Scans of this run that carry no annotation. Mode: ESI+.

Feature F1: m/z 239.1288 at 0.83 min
over 50%:
163.077
15 to 50%:
105.033 90.055
up to 15%:
221.099 203.148 196.094 164.081 164.035 147.085 144.965 144.858 135.993 121.105 84.080

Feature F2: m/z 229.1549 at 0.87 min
over 50%:
149.060
15 to 50%:
229.157 105.034
up to 15%:
186.888 170.996 163.940 159.969 150.059 146.975 143.999 125.084 113.967 84.022 77.040

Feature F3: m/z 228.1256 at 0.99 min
over 50%:
149.061
15 to 50%:
167.069 105.035
up to 15%:
211.103 186.997 176.936 160.955 151.119 150.065 127.077 108.044 98.058 88.952 84.087

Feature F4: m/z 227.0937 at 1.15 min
over 50%:
149.060
15 to 50%:
177.058 167.075 120.080 105.033
up to 15%:
212.126 209.154 183.114 150.068 128.081 127.115 116.974 100.061 83.086

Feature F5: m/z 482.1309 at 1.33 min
over 50%:
357.098 276.069
15 to 50%:
383.116 371.101 329.059 285.076 237.028 219.018 203.029 182.033 170.998 145.050 129.059 101.060

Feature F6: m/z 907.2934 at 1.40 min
over 50%:
205.073 187.059
15 to 50%:
439.141 437.128 391.121 373.118 349.113 333.135 243.051 215.055 179.035 169.050 127.040 109.029

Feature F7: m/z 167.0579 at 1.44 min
over 50%:
167.059
15 to 50%:
110.036 84.958
up to 15%:
151.073 128.039 125.982 124.044 120.082 116.970 109.059 93.069 93.034 82.063 82.041

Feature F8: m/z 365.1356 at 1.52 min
over 50%:
365.133
15 to 50%:
195.111
up to 15%:
363.260 346.179 266.083 263.079 261.115 244.067 233.076 231.016 223.045 154.894 143.001 114.088

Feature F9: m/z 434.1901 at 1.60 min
over 50%:
434.191
15 to 50%:
169.096
up to 15%:
418.172 416.183 337.105 287.047 283.025 201.068 196.143 195.109 183.118 177.997 168.115 127.086

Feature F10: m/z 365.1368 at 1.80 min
over 50%:
365.134 195.112
15 to 50%:
324.915 298.003 265.008 253.056 145.052
up to 15%:
322.085 293.094 259.144 197.103 196.114 166.052 112.989

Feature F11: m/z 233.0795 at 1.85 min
over 50%:
233.079
15 to 50%:
180.979 162.971 84.962
up to 15%:
214.110 208.980 193.003 165.002 163.025 161.013 144.958 143.997 141.959 113.963

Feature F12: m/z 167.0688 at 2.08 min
over 50%:
84.961
15 to 50%:
167.065 143.995 105.034 102.970
up to 15%:
163.028 146.991 130.963 124.972 123.080 120.084 83.059 81.052 75.025

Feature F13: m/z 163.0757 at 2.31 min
over 50%:
163.074 145.017 105.032 84.959
15 to 50%:
144.928 127.074 127.007 125.007 116.962 106.038 102.971 99.082 92.963
up to 15%:
81.068

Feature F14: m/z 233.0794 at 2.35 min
over 50%:
233.082
15 to 50%:
193.003 181.040 163.029 162.968 146.997 145.019 84.959
up to 15%:
208.976 173.008 144.000 128.986 127.013 100.970

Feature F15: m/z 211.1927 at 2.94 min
over 50%:
112.087
15 to 50%:
211.192 105.034
up to 15%:
192.135 182.141 181.064 177.093 167.109 153.092 149.061 134.060 131.089 113.089 95.051

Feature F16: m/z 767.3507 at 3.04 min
over 50%:
767.350 519.198
15 to 50%:
520.202 385.177 343.165
up to 15%:
765.341 501.189 386.183 344.170 283.145 225.141 211.125 164.069 136.075

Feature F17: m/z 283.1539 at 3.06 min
over 50%:
283.154
up to 15%:
281.222 267.172 265.151 247.173 229.123 225.090 213.129 183.101 161.100 153.094 111.082 107.085 97.064

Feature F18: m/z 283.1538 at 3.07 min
over 50%:
283.153
up to 15%:
267.165 251.130 207.144 205.115 159.118 137.066 135.079 127.081 125.097 123.080 111.079 109.065 105.066

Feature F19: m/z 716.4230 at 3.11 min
over 50%:
716.423 306.121
15 to 50%:
324.130 288.109
up to 15%:
270.097 240.087 228.088 216.086 204.086 181.051 180.104 174.077 162.075 138.055

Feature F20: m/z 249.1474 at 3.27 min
over 50%:
249.150
15 to 50%:
231.141 218.144 134.100 125.094 81.069
up to 15%:
233.077 171.070 161.108 149.096 145.100 137.056 136.121 119.088

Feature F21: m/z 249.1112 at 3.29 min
over 50%:
249.111
up to 15%:
234.188 233.161 232.132 231.143 209.163 204.135 173.103 169.106 157.122 154.125 153.045 119.084 83.055

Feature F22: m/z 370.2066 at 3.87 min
over 50%:
370.210
15 to 50%:
355.275 353.244 310.186 163.151 147.116 135.115 132.016 119.087 107.084 105.069 95.086 93.068 91.055

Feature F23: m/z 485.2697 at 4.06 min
over 50%:
162.113
up to 15%:
485.268 468.281 426.199 180.100 164.117 163.119 155.108 107.085 105.071 103.041 102.093 99.044 81.070

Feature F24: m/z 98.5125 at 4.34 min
over 50%:
96.010 87.004
15 to 50%:
97.011 94.032 77.996

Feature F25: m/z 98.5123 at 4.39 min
over 50%:
96.010 87.003 82.066
15 to 50%:
94.029

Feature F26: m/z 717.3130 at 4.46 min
over 50%:
299.140
15 to 50%:
431.183 300.144
up to 15%:
432.190 301.148 271.139 254.113 240.127 239.120 225.105 224.099 211.123 131.091 93.069

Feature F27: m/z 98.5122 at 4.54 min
over 50%:
96.010 87.004
15 to 50%:
83.048 77.997

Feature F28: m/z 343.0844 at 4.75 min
over 50%:
105.034
15 to 50%:
283.026 149.061
up to 15%:
285.029 284.032 267.021 265.009 230.999 212.985 163.076 153.995 150.064 106.036 77.038

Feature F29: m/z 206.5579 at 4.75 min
over 50%:
105.033
15 to 50%:
197.010 179.001
up to 15%:
204.051 195.049 193.094 161.995 160.988 147.984 145.076 107.085 106.036 79.054 77.039

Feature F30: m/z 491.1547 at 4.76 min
over 50%:
334.097
15 to 50%:
105.034
up to 15%:
475.109 371.079 336.092 335.099 273.077 215.024 197.013 179.002 160.992 150.065 149.061 106.037

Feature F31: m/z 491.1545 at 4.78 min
over 50%:
334.096
15 to 50%:
149.060 105.034
up to 15%:
335.098 285.064 215.023 197.013 160.992 137.097 119.087 109.101 107.085 86.098 85.029

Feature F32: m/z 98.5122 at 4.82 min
over 50%:
96.009 87.004
15 to 50%:
88.024 86.953 78.999 77.998

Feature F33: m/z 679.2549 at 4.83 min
over 50%:
365.140 337.106
15 to 50%:
677.411 619.242 366.142 338.120
up to 15%:
620.221 563.349 443.255 365.241 289.178 287.062 149.060 137.044

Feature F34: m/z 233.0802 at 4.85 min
over 50%:
233.076
15 to 50%:
230.010 97.064
up to 15%:
229.112 215.184 189.097 179.001 175.028 163.010 160.992 147.069 143.998 106.024 95.011

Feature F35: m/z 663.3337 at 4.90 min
over 50%:
663.341
15 to 50%:
661.394 660.382 621.377 534.833 349.289 349.206 338.107 332.160 303.170 249.111 231.089 227.131 133.086

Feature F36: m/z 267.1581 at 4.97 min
over 50%:
267.156
up to 15%:
252.114 251.206 249.142 201.042 199.069 185.051 163.044 148.085 141.092 130.068 105.033 83.050 82.026

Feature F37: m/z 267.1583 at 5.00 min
over 50%:
242.246 241.153 223.207 222.175 203.028 189.081 159.885 156.983 125.059 116.964 109.102 99.042 97.100 97.067

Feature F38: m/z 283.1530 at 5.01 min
over 50%:
283.153
15 to 50%:
247.096 242.113 198.113 197.025 162.056 146.997 116.107
up to 15%:
202.109 185.067 181.055 163.112 157.052 120.096

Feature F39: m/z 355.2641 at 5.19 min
over 50%:
355.265
15 to 50%:
119.088
up to 15%:
353.170 265.179 247.174 169.105 161.131 149.135 133.099 127.076 109.101 95.087 85.102 81.071

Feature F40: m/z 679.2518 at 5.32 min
over 50%:
365.138 337.105
up to 15%:
677.437 471.322 374.244 367.141 366.141 339.107 338.109 337.230 333.225 273.137 163.074 81.067

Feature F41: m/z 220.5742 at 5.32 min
over 50%:
105.032
15 to 50%:
197.019 191.020 184.001 121.071 81.033
up to 15%:
216.024 179.000 161.094 160.992 146.106 141.077 136.955 133.040

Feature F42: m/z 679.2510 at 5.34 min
over 50%:
365.138 337.108
15 to 50%:
366.141 338.109
up to 15%:
677.408 676.431 339.115 293.209 275.164 163.076 147.080 125.098 121.063 97.102

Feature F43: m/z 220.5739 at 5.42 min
over 50%:
105.034
15 to 50%:
215.025 197.012 179.000 161.001
up to 15%:
212.988 163.079 161.097 115.008 106.038 105.072 82.959 81.036 77.040

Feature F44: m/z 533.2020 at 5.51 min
over 50%:
362.129
15 to 50%:
301.111 163.076 105.034
up to 15%:
521.152 504.139 503.140 399.113 363.133 215.024 197.013 179.003 164.079 160.993

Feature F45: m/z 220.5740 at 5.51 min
over 50%:
105.034
15 to 50%:
215.021 197.015 179.005 163.076
up to 15%:
212.985 201.015 198.024 164.082 163.992 106.033 81.034 78.043 77.038

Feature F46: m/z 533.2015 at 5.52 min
over 50%:
362.130
15 to 50%:
301.110 163.077 105.033
up to 15%:
521.145 503.136 399.114 381.101 363.133 215.024 197.014 179.002 160.991 106.037

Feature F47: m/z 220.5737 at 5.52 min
over 50%:
105.033
15 to 50%:
215.023 197.013 163.077
up to 15%:
218.069 212.985 211.033 210.010 202.014 198.013 179.006 160.990 159.117 106.037

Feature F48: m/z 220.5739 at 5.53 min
over 50%:
105.034
15 to 50%:
215.025 179.005 163.075
up to 15%:
218.083 209.068 198.017 197.010 160.984 155.000 126.051 106.038 81.032 77.038

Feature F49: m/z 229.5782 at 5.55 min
over 50%:
209.068 105.033
15 to 50%:
219.035 215.022 208.965 197.014 179.006 163.080 160.995 152.904 149.065 93.071 87.078
up to 15%:
144.961

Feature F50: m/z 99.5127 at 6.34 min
over 50%:
97.010 88.004
15 to 50%:
98.009 89.941
up to 15%:
88.026

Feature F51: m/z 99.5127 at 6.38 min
over 50%:
97.010 88.006
up to 15%:
97.981 81.919

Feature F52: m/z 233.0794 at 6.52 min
over 50%:
233.082
up to 15%:
205.992 201.164 193.046 186.089 181.005 173.035 168.990 167.005 156.891 142.087 129.071 95.086 83.021

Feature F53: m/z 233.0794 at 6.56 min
over 50%:
233.082
15 to 50%:
202.120 188.134 151.936 149.096 148.879 139.956 121.013 116.969
up to 15%:
217.148 190.928 148.958 118.973 109.103

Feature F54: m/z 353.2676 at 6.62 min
over 50%:
353.269
15 to 50%:
279.089 271.118 229.056 185.042 181.911 170.999 151.008
up to 15%:
349.317 331.162 232.148 143.006 120.962 105.963

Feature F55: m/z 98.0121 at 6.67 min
over 50%:
88.003
15 to 50%:
86.986 84.945

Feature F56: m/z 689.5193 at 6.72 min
over 50%:
360.246 359.245 313.276
15 to 50%:
479.248 407.212 405.209 359.745 355.274 354.270 353.268 314.274 240.139 239.240 173.012

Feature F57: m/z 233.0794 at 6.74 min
over 50%:
233.078
15 to 50%:
190.000 118.972 116.973 97.102
up to 15%:
208.011 192.965 164.001 149.951 149.014 133.974 115.967 114.985 98.972

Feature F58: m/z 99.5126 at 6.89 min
over 50%:
98.006 97.010 88.004
15 to 50%:
89.002
up to 15%:
97.974 96.006 78.998

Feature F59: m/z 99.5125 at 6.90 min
over 50%:
97.010 88.005
15 to 50%:
78.999
up to 15%:
98.009 97.949 90.002 89.002 85.021

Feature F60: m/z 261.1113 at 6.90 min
over 50%:
261.113
15 to 50%:
245.229 95.088
up to 15%:
251.881 251.131 233.899 209.879 207.134 192.876 149.137 149.011 125.129 109.101 83.085

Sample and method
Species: Homo sapiens
Instrument: maXis
Material: stool
Treatment: antibiotic use: Never
Extract: 90% ethanol
Clinical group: rotavirus vaccine non-responder
Cesarean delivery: No
Data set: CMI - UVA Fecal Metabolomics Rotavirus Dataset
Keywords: CMI, GNPS, Fecal, Metabolomics
